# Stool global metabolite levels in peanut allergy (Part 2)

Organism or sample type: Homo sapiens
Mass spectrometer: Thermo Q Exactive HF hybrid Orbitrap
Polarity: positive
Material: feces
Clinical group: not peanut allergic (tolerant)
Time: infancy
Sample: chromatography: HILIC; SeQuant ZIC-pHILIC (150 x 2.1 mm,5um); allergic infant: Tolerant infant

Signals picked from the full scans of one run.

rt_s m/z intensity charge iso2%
658 190.1073 1.2e5 - -
658 301.1521 1.2e5 - -
658 141.1025 1.1e5 - -
658 189.1231 1.0e5 - -
658 84.0450 9.8e4 - -
659 120.0426 3.3e5 3 -
659 196.0823 2.8e5 - -
659 276.1929 2.7e5 - -
659 155.6147 1.4e5 - -
659 358.1598 1.1e5 - -
661 156.1126 6.2e5 - -
661 288.1087 4.3e5 1 -
661 187.0702 3.5e5 - -
661 132.0928 2.5e5 - -
661 132.0767 2.1e5 - -
661 90.0707 2.0e5 - -
661 139.0182 2.0e5 - -
661 191.0778 1.9e5 - -
661 192.0872 1.8e5 - -
661 111.0749 1.7e5 - -
661 250.0907 1.1e5 - -
661 201.0370 1.0e5 - -
661 206.1030 1.0e5 - -
661 200.0669 9.6e4 - -
662 276.1903 4.0e5 - -
662 144.9826 3.7e5 - -
662 277.1378 2.3e5 - -
662 131.0813 1.7e5 - -
662 305.1324 1.5e5 - -
662 145.0498 1.5e5 - -
662 294.1193 1.5e5 - -
662 138.5996 1.3e5 - -
662 165.0503 1.3e5 - -
662 285.1428 1.3e5 - -
662 185.1651 1.3e5 - -
662 305.1358 1.3e5 - -
662 113.1078 1.3e5 - -
662 100.1126 1.0e5 - -
662 203.1031 1.0e5 - -
662 213.0586 9.9e4 - -
663 190.1076 1.5e5 - -
663 259.1122 1.3e5 - -
663 218.1508 1.3e5 - -
663 95.0610 1.3e5 - -
663 97.0291 1.2e5 - -
663 141.0662 1.2e5 - -
663 190.1190 1.1e5 - -
663 285.1455 1.1e5 - -
663 368.0561 9.7e4 - -
665 132.0769 5.0e5 - -
665 156.1113 4.7e5 - -
665 160.1335 4.1e5 - -
665 191.0782 2.4e5 - -
665 171.1132 2.3e5 - -
665 351.0296 2.0e5 - -
665 218.1490 1.5e5 - -
665 250.0931 1.4e5 - -
665 354.2828 1.1e5 - -
665 280.0904 1.1e5 - -
665 150.0587 9.7e4 - -
665 112.0875 9.6e4 - -
666 159.0767 3.8e5 - -
666 307.1515 2.8e5 1 -
666 118.0799 2.7e5 - -
666 213.0603 1.6e5 - -
667 177.0957 2.8e5 - -
667 273.1091 2.6e5 1 -
667 307.1483 2.3e5 1 -
667 90.0655 1.6e5 - -
667 90.0464 1.5e5 - -
667 90.0448 1.5e5 - -
667 378.2213 1.3e5 - -
667 90.0456 1.2e5 - -
667 181.0906 1.2e5 - -
667 280.0935 1.2e5 - -
667 408.2305 9.7e4 - -
668 131.0820 5.6e5 - -
668 128.0711 2.5e5 - -
668 164.0851 2.3e5 - -
668 90.0867 1.8e5 - -
668 351.0333 1.7e5 - -
668 90.2590 1.7e5 - -
668 148.0606 1.5e5 - -
668 226.0790 1.2e5 - -
668 271.0759 1.2e5 - -
668 166.0867 1.2e5 - -
668 347.1542 1.1e5 - -
668 294.1164 1.0e5 - -
668 161.0923 9.7e4 - -
670 132.0773 3.6e5 - -
670 146.1181 3.5e5 - -
670 116.0712 2.0e5 - -
670 134.0813 1.7e5 - -
670 347.2019 1.5e5 - -
670 383.1185 1.5e5 - -
670 139.0183 1.5e5 - -
670 192.1231 1.5e5 - -
670 287.0919 1.2e5 - -
670 204.0988 1.2e5 - -
670 220.0240 1.2e5 - -
